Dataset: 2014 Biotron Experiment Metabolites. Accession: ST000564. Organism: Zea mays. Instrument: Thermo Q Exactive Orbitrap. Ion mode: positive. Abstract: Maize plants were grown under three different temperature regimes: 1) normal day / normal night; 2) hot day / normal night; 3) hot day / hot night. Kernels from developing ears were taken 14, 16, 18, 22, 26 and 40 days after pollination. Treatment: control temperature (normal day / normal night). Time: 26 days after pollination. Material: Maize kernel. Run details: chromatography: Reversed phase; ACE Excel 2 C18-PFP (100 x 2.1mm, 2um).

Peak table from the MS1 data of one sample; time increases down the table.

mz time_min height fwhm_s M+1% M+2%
83.5176 8.79 1.8e5 5 - -
82.0198 8.79 9.6e4 2 - -
110.5224 8.81 1.2e6 146 - -
102.0458 8.81 3.1e5 5 - -
102.0236 8.81 4.1e5 4 - -
110.0084 8.81 8.8e4 6 - -
95.0446 8.83 3.3e5 97 - -
82.0197 8.83 9.5e4 2 - -
70.0132 8.83 3.6e5 2 - -
90.0089 8.84 8.9e4 1 - -
167.0833 8.84 1.4e6 4 6 -
236.1257 8.84 1.3e5 4 - -
212.1412 8.84 1.2e5 4 - -
241.1047 8.84 8.6e4 4 - -
191.1158 8.85 1.5e5 5 - -
291.0976 8.86 2.7e5 4 - -
189.0653 8.86 1.7e5 4 - -
83.5177 8.86 1.7e5 6 - -
206.0528 8.86 1.0e5 3 - -
112.5202 8.87 9.1e4 6 - -
276.5733 8.87 1.1e5 7 - -
193.0865 8.87 9.6e4 4 - -
111.5373 8.88 3.8e5 225 - -
212.1185 8.88 1.7e5 25 14 -
163.0756 8.88 1.4e5 4 - -
70.0132 8.90 4.4e5 7 - -
89.5072 8.90 1.4e6 8 - -
91.0282 8.91 6.1e5 3 - -
559.1565 8.91 1.2e5 6 24 -
88.5097 8.91 8.9e4 30 - -
107.0709 8.91 4.0e5 4 5 -
208.1910 8.91 1.8e5 5 - -
130.0866 8.91 1.0e5 6 - -
180.1597 8.92 1.5e5 4 - -
142.1229 8.92 1.3e5 4 - -
142.5721 8.92 8.1e4 4 - -
142.0703 8.92 6.2e5 4 - -
113.0363 8.92 2.3e5 185 - -
460.2212 8.93 4.7e5 4 29 -
83.5176 8.93 1.5e5 3 - -
